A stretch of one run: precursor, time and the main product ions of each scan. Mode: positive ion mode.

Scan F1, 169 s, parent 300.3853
# high (>33%)
140.141, 146.916, 162.975, 171.124, 180.983, 203.124, 220.931, 222.005, 223.127, 223.945, 225.973, 235.164, 240.987, 243.936, 263.731, 264.099, 275.197, 291.767
# mid (8-33%)
177.982, 196.135, 258.246, 275.288

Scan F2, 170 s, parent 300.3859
# high (>33%)
134.979, 138.954, 140.140, 162.974, 165.122, 195.200, 209.153, 223.069, 223.943, 235.165, 240.985, 242.989, 254.934, 257.093, 257.252, 258.251, 260.936, 263.737, 267.128, 279.230, 291.771, 298.313

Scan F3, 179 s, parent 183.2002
# high (>33%)
97.967, 97.991, 107.005, 107.032, 135.079, 141.956, 143.997, 162.008, 162.973
# mid (8-33%)
97.039, 98.965, 112.049, 130.964, 136.954, 139.119, 140.992, 156.139, 159.007, 160.189, 165.018, 172.036, 180.987

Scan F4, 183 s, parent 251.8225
# high (>33%)
140.144, 159.123, 196.170
# mid (8-33%)
123.113, 133.095, 134.089, 134.975, 148.081, 153.089, 158.945, 174.919, 183.154, 193.118, 210.113, 210.927, 215.042, 217.154, 235.165, 237.220, 249.113, 250.110, 250.173

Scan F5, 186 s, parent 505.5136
# high (>33%)
239.082, 240.916, 289.134, 297.246, 300.911, 309.186, 317.251, 325.771, 361.908, 390.335, 396.942, 398.832, 427.085, 430.324, 436.035, 437.128, 446.926, 448.939, 471.330, 502.461, 502.564, 503.485

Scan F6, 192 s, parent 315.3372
# high (>33%)
107.092, 158.963, 171.067, 179.969, 209.154, 219.135, 235.074, 236.939, 240.185, 240.986, 255.015, 257.981, 273.957, 277.048, 312.833, 313.206, 313.262
# mid (8-33%)
125.059, 174.988, 188.004, 268.223, 312.256

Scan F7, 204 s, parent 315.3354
# high (>33%)
145.028, 172.100, 183.080, 198.915, 211.200, 235.079, 248.968, 256.927, 273.139, 275.145, 277.047, 313.204
# mid (8-33%)
162.976, 179.069, 183.932, 190.041, 223.958, 237.164, 252.952, 267.909, 273.896, 276.984

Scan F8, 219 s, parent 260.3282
# high (>33%)
133.088, 146.091, 147.106, 170.966, 178.946, 179.962, 180.951, 181.077, 198.939, 218.986, 220.993, 230.189, 236.998, 256.713, 258.127, 258.252, 258.277

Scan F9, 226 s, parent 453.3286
# high (>33%)
239.163
# mid (8-33%)
121.862, 177.090, 203.977, 219.893, 237.113, 240.164, 255.966, 257.164, 311.953, 319.036, 357.846, 359.248, 360.241, 433.322, 438.073

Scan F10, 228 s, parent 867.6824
# high (>33%)
453.167, 454.170
# mid (8-33%)
455.170

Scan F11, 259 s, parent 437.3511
# high (>33%)
119.020, 133.062, 225.854, 250.100, 288.882, 297.901, 299.176, 370.201, 377.187, 378.379, 380.899, 391.000, 394.048, 403.209, 434.286, 435.169, 435.234, 435.293

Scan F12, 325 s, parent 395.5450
# high (>33%)
129.052, 132.985, 140.145, 145.066, 157.119, 208.929, 246.866, 257.145, 278.221, 288.923, 299.232, 320.042, 327.936, 332.836, 336.207, 338.227, 357.153, 362.190, 363.912, 373.145, 373.348, 393.209

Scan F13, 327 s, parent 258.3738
# high (>33%)
62.086, 159.139, 163.142, 169.193, 185.039, 197.974, 207.175, 218.931, 219.099, 219.836, 220.755, 230.927, 237.220, 240.274, 243.104, 256.261, 256.296

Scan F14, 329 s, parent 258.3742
# high (>33%)
129.985, 135.001, 145.920, 149.020, 160.991, 175.146, 175.958, 188.088, 205.195, 211.207, 215.091, 219.237, 239.151, 256.118, 256.280

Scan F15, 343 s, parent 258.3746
# high (>33%)
217.021, 256.298
# mid (8-33%)
67.895, 116.014, 130.087, 167.141, 171.064, 188.121, 192.880, 211.971, 217.118, 219.149, 222.891, 236.916, 252.971, 254.249, 255.122

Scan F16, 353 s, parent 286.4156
# high (>33%)
270.053, 284.291
# mid (8-33%)
97.965, 101.001, 115.963, 125.148, 134.110, 144.104, 144.979, 165.169, 198.226, 201.184, 205.186, 211.074, 220.932, 226.959, 239.235, 243.237, 247.955, 262.066, 268.264, 284.331

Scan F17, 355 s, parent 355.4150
# high (>33%)
101.946, 105.901, 132.985, 165.182, 200.989, 220.933, 229.044, 230.012, 230.909, 235.098, 256.140, 265.916, 266.101, 285.994, 302.244, 309.906, 311.256, 329.971, 332.179, 333.301, 335.222, 336.251

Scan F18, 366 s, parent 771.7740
# high (>33%)
189.080, 214.916, 220.938, 226.951, 247.126, 254.144, 301.217, 363.931, 466.880, 504.964, 558.768, 595.748, 660.873, 664.756, 673.429, 674.245, 674.845, 686.776, 696.442, 704.193, 704.927, 751.510

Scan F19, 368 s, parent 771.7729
# high (>33%)
133.091, 226.946, 294.886, 355.023, 420.340, 424.885, 433.832, 445.792, 454.795, 498.896, 505.849, 571.915, 582.769, 619.081, 628.783, 643.251, 661.824, 685.358, 704.345, 767.502, 768.962, 769.326

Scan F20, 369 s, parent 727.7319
# high (>33%)
197.045, 287.143, 289.871, 300.979, 301.141, 311.249, 333.955, 375.195, 434.284, 441.317, 447.807, 509.854, 525.815, 571.758, 624.286, 641.349, 658.966, 661.788, 706.485, 708.826, 710.756, 724.530

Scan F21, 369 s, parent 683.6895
# high (>33%)
226.948, 243.122, 244.966, 264.928, 273.949, 319.038, 346.285, 350.907, 405.169, 419.223, 435.783, 436.855, 529.921, 592.828, 597.323, 618.749, 681.602

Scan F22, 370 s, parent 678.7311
# high (>33%)
115.054, 133.084, 158.960, 191.105, 217.206, 226.942, 247.201, 248.209, 256.169, 262.862, 291.234, 292.179, 308.870, 315.010, 355.248, 438.941, 584.875, 632.821, 658.777, 661.438, 662.464

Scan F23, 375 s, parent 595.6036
# high (>33%)
132.985, 194.931, 199.095, 200.103, 226.953, 315.158, 317.112, 331.187, 333.857, 339.986, 391.028, 391.693, 411.212, 485.849, 509.273, 510.272, 511.163, 515.784, 525.843, 540.819

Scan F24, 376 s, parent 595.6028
# high (>33%)
155.070, 156.083, 301.139, 347.169, 371.064, 462.881, 509.274, 510.277, 550.842, 562.787, 575.411
# mid (8-33%)
185.115, 194.881, 215.086, 265.164, 276.925, 288.923, 292.227, 297.139, 491.956, 519.823, 557.001

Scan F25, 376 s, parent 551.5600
# high (>33%)
112.053, 146.934, 197.085, 292.935, 301.138, 332.956, 418.776, 418.882, 452.828, 465.244, 537.013
# mid (8-33%)
200.105, 227.116, 288.923, 333.941, 355.196, 363.172, 503.820, 514.109, 519.901, 525.013, 549.652

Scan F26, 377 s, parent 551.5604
# high (>33%)
151.146, 169.076, 199.104, 210.996, 214.913, 217.101, 218.052, 226.950, 228.135, 301.839, 324.134, 329.241, 356.344, 406.118, 419.814, 447.487, 465.238, 469.359, 484.284, 492.837, 532.089, 549.370

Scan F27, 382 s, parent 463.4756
# high (>33%)
112.043, 127.036, 133.086, 156.074, 157.079, 172.057, 227.913, 231.102, 233.158, 270.979, 271.153, 316.947, 329.894, 335.833, 338.907, 351.924, 377.188, 396.238, 397.236, 461.216, 461.258, 461.322

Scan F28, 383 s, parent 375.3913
# high (>33%)
156.954, 164.099, 207.911, 305.243, 319.157, 329.858, 371.204, 373.216

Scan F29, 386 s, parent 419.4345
# high (>33%)
149.025, 149.132, 171.061, 177.107, 198.957, 216.927, 237.093, 237.139, 240.136, 247.175, 253.265, 275.161, 281.131, 293.149, 302.229, 318.682, 333.183, 344.180, 364.134, 372.236, 413.400, 417.257

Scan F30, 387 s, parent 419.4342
# high (>33%)
101.949, 127.034, 129.880, 142.063, 149.027, 264.131, 271.139, 280.895, 293.135, 294.953, 302.779, 323.084, 337.235, 350.884, 364.157, 375.225, 377.140, 379.210, 391.211, 394.097, 398.173, 408.310

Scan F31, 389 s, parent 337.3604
# high (>33%)
207.099
# mid (8-33%)
73.900, 163.045, 176.005, 196.105, 208.106, 234.880, 252.041, 267.157, 268.952, 269.892, 271.933, 289.142, 295.169, 301.209, 313.894, 320.218, 335.132
# low (<8%)
142.938, 251.199, 296.257, 335.228

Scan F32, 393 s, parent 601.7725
# high (>33%)
332.236, 333.239
# mid (8-33%)
158.959, 177.112, 268.309, 269.306, 271.122, 290.177, 301.830, 319.231, 329.148, 330.221, 331.223, 334.236, 375.143, 407.259, 424.927, 444.836, 495.866, 532.802, 545.350, 578.095

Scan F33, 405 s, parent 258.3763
# high (>33%)
61.932, 135.055, 139.111, 187.117, 201.188, 219.964, 221.194, 232.930, 240.262, 243.105, 256.266, 256.298

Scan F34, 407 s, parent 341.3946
# high (>33%)
134.069, 158.120, 168.073, 183.118, 207.101, 239.230, 265.120, 299.157, 303.963, 317.098, 323.222, 326.205, 327.202, 329.199, 339.208, 339.357

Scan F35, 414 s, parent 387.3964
# high (>33%)
309.203
# mid (8-33%)
310.206
# low (<8%)
134.093, 191.141, 207.219, 221.123, 221.158, 310.142, 310.714, 310.857, 311.212, 313.023, 313.237, 330.203, 354.368, 357.236, 371.220, 385.167, 385.193, 385.266, 385.293

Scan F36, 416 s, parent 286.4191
# high (>33%)
284.331
# mid (8-33%)
111.117, 112.118, 121.098, 143.054, 173.042, 181.160, 184.935, 199.165, 200.171, 220.936, 229.099, 247.005, 251.201, 268.301, 284.192, 284.294

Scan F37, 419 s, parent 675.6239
# high (>33%)
349.176
# mid (8-33%)
350.180, 351.185
# low (<8%)
215.104, 318.999, 672.391

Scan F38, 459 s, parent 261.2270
# high (>33%)
259.283
# mid (8-33%)
129.068, 217.041, 217.122, 239.993, 249.135, 258.277, 259.124

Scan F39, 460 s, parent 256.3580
# high (>33%)
102.094, 118.965, 153.122, 168.116, 169.118, 188.176, 212.752, 219.132, 239.143

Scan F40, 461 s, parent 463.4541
# high (>33%)
225.146, 230.091, 242.066, 274.945, 298.076, 345.202, 393.211, 447.294, 448.385

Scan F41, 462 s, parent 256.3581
# high (>33%)
83.065, 97.102, 102.089, 143.946, 144.140, 149.906, 158.155, 163.148, 172.164, 173.171, 175.080, 186.180, 189.086, 192.806, 209.185, 211.124, 218.893, 232.946, 238.261, 240.045, 248.837, 254.751

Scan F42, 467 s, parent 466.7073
# high (>33%)
129.983, 242.280, 283.176, 330.934, 331.169, 342.881, 377.386, 379.930, 404.782, 424.018, 463.272, 463.306, 463.782, 464.273, 464.314, 464.953

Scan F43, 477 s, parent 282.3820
# high (>33%)
247.236, 265.253
# mid (8-33%)
97.068, 97.103, 100.077, 111.871, 117.913, 121.098, 135.004, 135.116, 141.127, 142.124, 143.131, 156.138, 157.133, 167.145, 169.959, 170.154, 177.162, 184.170, 191.179, 251.160

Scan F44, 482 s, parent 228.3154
# high (>33%)
163.938, 186.956, 193.081
# mid (8-33%)
105.933, 145.929, 145.955, 184.991, 185.116, 200.089, 205.969, 206.916, 210.222, 226.107

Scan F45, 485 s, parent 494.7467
# high (>33%)
51.016, 213.075, 220.930, 226.952, 242.284, 270.978, 288.925, 290.927, 322.840, 349.161, 356.907, 411.371, 446.846, 451.075, 478.511, 492.334, 492.447, 492.807, 493.218

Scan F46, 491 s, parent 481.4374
# high (>33%)
90.979, 158.959, 192.876, 195.126, 214.087, 240.271, 265.978, 280.904, 281.101, 281.134, 287.158, 288.929, 305.249, 397.811, 402.213, 409.835, 414.274, 418.884, 478.772, 479.238, 479.267, 479.297

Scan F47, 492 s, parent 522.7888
# high (>33%)
184.890, 221.137, 270.323, 341.170, 344.837, 356.910, 370.671, 386.216, 407.936, 443.362, 455.031, 466.555, 479.861, 487.801, 498.504, 520.326, 520.574, 520.852, 521.240

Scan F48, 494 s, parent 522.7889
# high (>33%)
153.157, 270.324, 270.837, 270.978, 288.935, 295.151, 307.136, 321.882, 354.935, 375.228, 388.860, 398.796, 441.771, 491.244, 508.375

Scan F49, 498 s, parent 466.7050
# high (>33%)
133.084, 186.909, 213.170, 246.858, 257.114, 265.963, 270.323, 270.971, 279.857, 285.875, 289.858, 328.131, 332.943, 346.909, 357.203, 404.074, 407.666, 433.255, 463.269, 463.782, 464.533, 464.786

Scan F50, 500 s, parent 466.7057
# high (>33%)
73.024, 158.089, 167.899, 193.089, 213.228, 265.963, 315.265, 327.933, 375.251, 385.848, 399.193, 443.231, 463.281, 463.773, 464.294, 464.325, 464.373

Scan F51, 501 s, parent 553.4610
# high (>33%)
418.876, 551.349
# mid (8-33%)
162.942, 199.166, 251.011, 288.143, 311.190, 323.179, 329.076, 348.133, 376.872, 382.821, 417.910, 419.185, 419.225, 420.211, 476.953, 491.349, 519.299, 519.489, 528.362, 536.996

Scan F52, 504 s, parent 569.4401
# high (>33%)
123.076, 158.965, 161.012, 211.136, 219.106, 226.956, 288.921, 305.248, 362.928, 365.912, 396.153, 428.451, 430.910, 437.227, 441.306, 476.823, 491.428, 499.272, 523.926, 527.996, 538.787, 555.294

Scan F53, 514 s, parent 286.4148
# high (>33%)
220.930, 268.300, 284.293, 284.328
# mid (8-33%)
111.112, 116.103, 132.988, 144.109, 152.982, 163.143, 213.124, 227.176, 227.230, 243.126, 250.145, 255.174, 256.935, 261.031

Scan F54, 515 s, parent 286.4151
# high (>33%)
218.920, 220.934, 268.302, 284.296
# mid (8-33%)
62.958, 109.097, 123.030, 209.128, 211.243, 216.917, 218.109, 219.091, 222.029, 247.067, 259.881, 261.903, 267.217, 267.259, 267.285, 269.306, 273.213, 284.331

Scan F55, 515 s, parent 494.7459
# high (>33%)
184.891, 194.199, 210.111, 226.951, 256.256, 261.031, 271.289, 288.918, 357.150, 365.228, 388.264, 391.194, 430.988, 463.277, 464.211

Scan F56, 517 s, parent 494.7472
# high (>33%)
226.948, 288.922, 493.224
# mid (8-33%)
243.282, 262.071, 270.310, 294.939, 310.889, 361.779, 362.924, 369.155, 374.870, 427.262, 443.194, 463.277, 463.774, 464.284, 466.861, 478.311, 491.306, 492.122

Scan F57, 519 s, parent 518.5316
# high (>33%)
175.970, 225.082, 244.945, 298.683, 313.153, 337.186, 339.849, 342.175, 359.256, 395.988, 408.950, 449.290, 484.283, 485.286, 508.349, 515.300, 515.388, 516.407, 516.512

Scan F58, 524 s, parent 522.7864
# high (>33%)
123.115, 158.957, 243.942, 249.917, 253.133, 265.962, 270.102, 276.160, 278.071, 282.278, 387.064, 411.862, 417.247, 418.166, 438.192, 455.271, 456.333, 459.118, 467.982, 519.823, 520.414, 520.573

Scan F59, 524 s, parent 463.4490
# high (>33%)
158.967, 169.047, 189.085, 214.248, 226.947, 243.286, 259.059, 270.302, 327.947, 379.805, 387.847, 398.890, 419.184, 422.142, 437.651

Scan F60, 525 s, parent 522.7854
# high (>33%)
184.889, 202.915, 253.149, 258.105, 270.313, 307.005, 371.831, 374.248, 416.974, 445.218, 454.253, 455.169, 517.513, 520.586, 521.213

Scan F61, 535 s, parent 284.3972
# high (>33%)
102.088, 116.103, 121.098, 125.101, 128.110, 171.134, 172.028, 177.115, 190.035, 223.942, 230.195, 239.148, 241.146, 244.137, 263.281, 265.251, 268.295, 282.174

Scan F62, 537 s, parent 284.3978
# high (>33%)
91.006, 100.073, 102.089, 116.107, 121.107, 144.038, 149.134, 154.876, 158.153, 163.151, 165.931, 204.172, 212.202, 215.080, 217.244, 221.191, 224.954, 249.102, 261.901, 262.987, 265.253, 268.300

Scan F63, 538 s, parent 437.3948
# high (>33%)
80.106, 149.019, 153.052, 175.040, 184.894, 225.877, 254.870, 337.243, 365.115, 374.271, 403.232, 434.305, 434.344, 435.338

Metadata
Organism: Cyanobacteria
Acquired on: maXis
Preparation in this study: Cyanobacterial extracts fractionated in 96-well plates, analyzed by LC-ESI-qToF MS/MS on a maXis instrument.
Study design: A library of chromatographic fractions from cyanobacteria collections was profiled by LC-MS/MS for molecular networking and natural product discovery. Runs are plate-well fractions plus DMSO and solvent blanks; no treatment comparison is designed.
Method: LC-ESI-qToF MS/MS, maXis
Project: Cyanobacteria
